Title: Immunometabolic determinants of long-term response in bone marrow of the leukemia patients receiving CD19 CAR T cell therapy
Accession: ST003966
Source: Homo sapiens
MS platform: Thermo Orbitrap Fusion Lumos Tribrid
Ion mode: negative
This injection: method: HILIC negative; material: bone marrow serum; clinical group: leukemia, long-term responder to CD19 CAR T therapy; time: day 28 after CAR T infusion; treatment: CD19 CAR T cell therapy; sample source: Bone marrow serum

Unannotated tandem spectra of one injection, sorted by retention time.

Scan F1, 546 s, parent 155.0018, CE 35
59.0134 100

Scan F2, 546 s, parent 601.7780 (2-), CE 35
96.0089 2
96.9694 1
127.0511 2
128.0351 1
131.0824 3
166.0620 16
167.0460 1
173.1042 3
184.0725 25
202.0831 9
241.0940 4
276.6306 1
386.2150 1
443.2372 2
470.2146 1
491.2257 8
491.7273 1
497.2476 1
500.2308 2
512.2471 1
554.2686 5
583.7662 2
592.7713 24
593.2722 5
601.7761 100
965.4468 1
983.4576 5
984.4584 1

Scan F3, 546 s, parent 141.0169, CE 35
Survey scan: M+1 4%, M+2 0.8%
59.0134 100

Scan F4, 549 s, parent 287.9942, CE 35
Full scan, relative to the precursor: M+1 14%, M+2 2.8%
59.0134 100
143.9515 4
203.9720 2

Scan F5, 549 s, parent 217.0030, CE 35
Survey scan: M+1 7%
59.0134 100
61.9879 3
78.9586 29
96.9691 24
174.9917 4

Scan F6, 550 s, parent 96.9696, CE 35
76.9696 5
78.9586 100
96.9691 6

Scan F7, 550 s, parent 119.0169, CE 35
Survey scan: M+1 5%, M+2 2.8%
59.0134 100

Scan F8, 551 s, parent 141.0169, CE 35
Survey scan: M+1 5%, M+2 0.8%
59.0134 100

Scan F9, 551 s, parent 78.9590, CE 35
46.2093 4
47.7625 5
50.7281 6
60.0168 8
61.0178 8
64.7860 4
69.7459 5
70.3759 5
74.3898 4
78.9586 100

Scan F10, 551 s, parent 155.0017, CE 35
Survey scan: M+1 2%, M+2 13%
59.0134 100

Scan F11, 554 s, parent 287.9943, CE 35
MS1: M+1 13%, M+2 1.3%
59.0134 100
143.9514 3

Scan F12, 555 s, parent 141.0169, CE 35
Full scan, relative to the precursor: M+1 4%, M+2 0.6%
59.0134 100

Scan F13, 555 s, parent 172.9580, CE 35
41.0141 21
58.0407 3
76.9696 2
131.0820 100
154.9467 4

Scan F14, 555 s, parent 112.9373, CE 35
68.9953 100
79.9569 5
112.9367 3

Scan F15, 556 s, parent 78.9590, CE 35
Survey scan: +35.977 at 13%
40.3091 5
43.8491 5
44.4191 5
47.5018 5
50.7277 8
54.8997 5
68.5259 6
72.5146 6
76.2605 6
78.9586 100

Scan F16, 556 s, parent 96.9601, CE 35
76.9696 3
78.9586 42
79.9569 61
96.9596 100

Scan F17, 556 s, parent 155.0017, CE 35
59.0134 100

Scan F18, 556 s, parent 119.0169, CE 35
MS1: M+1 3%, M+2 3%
59.0134 100

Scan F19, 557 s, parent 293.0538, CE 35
96.9596 100
136.0887 4
192.1147 2
193.1591 5
220.1460 4
221.1538 9
236.1045 5

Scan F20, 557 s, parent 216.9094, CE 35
59.0134 9
96.9596 100

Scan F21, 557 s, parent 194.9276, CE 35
60.0530 3
61.0593 2
87.0416 2
88.0146 5
88.0479 6
89.0209 10
89.0542 3
96.9596 100
112.0145 4
113.0208 9
114.0270 6

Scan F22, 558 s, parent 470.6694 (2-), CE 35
96.0086 7
113.0351 5
114.0191 5
127.0507 10
128.0347 71
137.0714 13
141.0664 31
167.0455 16
181.0612 5
184.0721 6
185.0560 78
211.0353 5
265.1296 53
283.1400 75
284.1430 6
296.0881 5
380.1565 5
397.1830 44
398.1859 5
429.1255 7
452.6576 16
453.1581 6
461.6627 56
462.1636 19
470.6676 100
494.1995 7
526.1415 9
609.2265 11

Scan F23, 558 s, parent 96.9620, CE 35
78.9587 1
79.9570 58
96.9596 100

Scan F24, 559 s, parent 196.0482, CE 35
89.0209 4
89.0511 2
90.0242 4
96.9596 100
97.9590 38
97.9637 8
98.9554 44
98.9637 7
114.0241 5
115.0305 3
116.9280 3

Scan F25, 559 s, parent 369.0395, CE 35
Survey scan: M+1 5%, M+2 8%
96.9595 100
194.9266 14

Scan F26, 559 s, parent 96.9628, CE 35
78.9587 2
79.9569 56
96.9596 100

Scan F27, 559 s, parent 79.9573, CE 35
41.1138 51
51.6593 60
63.9223 56
76.4777 65
79.9572 100

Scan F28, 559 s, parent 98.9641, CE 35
78.9653 2
79.9569 7
81.9527 100
98.9637 33

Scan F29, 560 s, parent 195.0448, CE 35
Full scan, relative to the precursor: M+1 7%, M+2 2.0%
41.0028 3
42.0091 7
44.0248 5
45.0310 4
59.0134 5
59.0467 6
60.0530 20
61.0593 16
67.0185 3
68.0248 3
68.9953 5
69.0310 2
75.0083 8
87.0083 3
87.0416 14
88.0146 34
88.0479 39
89.0208 70
89.0541 20
90.0271 11
96.9596 100
112.0145 25
113.0208 66
114.0270 47
132.0376 2
195.0440 3

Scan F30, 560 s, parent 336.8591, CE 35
96.9596 100
216.9084 17

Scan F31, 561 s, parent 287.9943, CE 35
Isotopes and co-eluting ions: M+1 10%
59.0134 100
96.9598 2
143.9514 2
203.9725 2

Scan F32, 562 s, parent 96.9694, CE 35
76.9696 5
78.9586 91
79.9569 100

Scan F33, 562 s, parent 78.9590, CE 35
40.5786 6
41.0740 6
44.3013 5
45.2085 5
57.0744 6
61.1619 6
75.9916 7
78.9586 100

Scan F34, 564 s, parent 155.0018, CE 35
59.0134 100

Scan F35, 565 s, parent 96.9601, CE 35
76.9696 4
78.9586 100
79.9569 46
96.9596 77

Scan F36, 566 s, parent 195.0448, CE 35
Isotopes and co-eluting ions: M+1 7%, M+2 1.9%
42.0092 15
54.9961 12
59.0135 23
60.0531 29
61.0593 24
87.0418 14
88.0147 27
88.0449 16
88.0479 30
88.1214 11
89.0181 28
89.0209 75
89.0512 47
89.0540 16
90.0243 62
91.0306 15
113.0178 41
114.0241 100
115.0304 66
119.8400 12
145.0337 13

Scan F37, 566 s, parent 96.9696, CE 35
76.9696 5
78.9586 100
79.9569 30

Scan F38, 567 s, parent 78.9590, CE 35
40.4024 7
45.4388 6
46.5693 6
49.0878 7
50.3449 7
50.7283 12
52.5401 6
52.8666 6
53.6816 7
58.0148 6
60.0168 12
60.3837 6
61.0177 9
69.8808 8
73.5586 7
78.9586 100

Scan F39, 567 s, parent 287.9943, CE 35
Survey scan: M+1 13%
59.0134 100
107.1335 2
112.9851 3
143.9514 4

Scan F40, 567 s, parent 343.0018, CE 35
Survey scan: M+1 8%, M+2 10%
59.0136 4
63.9443 18
64.9521 67
68.9954 13
74.0067 6
78.9588 5
86.9340 25
112.9850 16
113.9887 2
120.0118 4
130.1572 2
133.9048 2
141.9937 48
173.9657 100
196.0452 2
254.0921 2
258.8496 3
260.9975 40
283.2634 5

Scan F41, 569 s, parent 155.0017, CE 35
59.0134 100

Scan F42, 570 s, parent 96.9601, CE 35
76.9696 4
78.9586 100
79.9569 13
96.9595 20

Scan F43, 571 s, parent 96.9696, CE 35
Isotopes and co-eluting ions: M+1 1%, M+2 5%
76.9696 3
78.9586 100
79.9569 10
96.9691 5

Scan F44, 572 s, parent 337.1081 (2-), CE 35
71.0247 17
74.0244 17
78.9586 9
96.0086 36
96.9596 12
96.9690 8
113.0351 27
114.0191 12
120.0119 15
128.0347 76
130.0616 60
141.0663 44
167.0455 21
181.0612 11
185.0560 100
193.0246 15
194.9380 16
211.0352 9
217.9796 12
227.0777 12
239.0156 9
249.9518 12
254.9057 20
276.9405 9
319.0963 16
328.1018 17
337.1068 13
342.1044 11

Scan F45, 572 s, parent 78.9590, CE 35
41.1543 7
41.1905 7
44.4771 7
60.0168 12
61.0177 6
66.7346 7
78.9586 100

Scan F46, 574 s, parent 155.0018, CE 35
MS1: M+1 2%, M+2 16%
59.0134 100

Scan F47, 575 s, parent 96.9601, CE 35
76.9696 5
78.9586 100
79.9569 7
96.9596 11

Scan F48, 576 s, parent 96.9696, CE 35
76.9696 5
78.9586 100
79.9569 6
96.9691 6

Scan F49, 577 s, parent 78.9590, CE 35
40.1363 7
41.2397 7
43.2749 8
43.9191 8
53.8894 7
60.0169 17
77.3980 7
78.9586 100

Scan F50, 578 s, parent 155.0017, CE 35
59.0134 100

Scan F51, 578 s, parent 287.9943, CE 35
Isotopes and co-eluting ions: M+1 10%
59.0134 100
68.9955 5
78.9587 3
112.9851 3
143.9513 4
151.9470 3
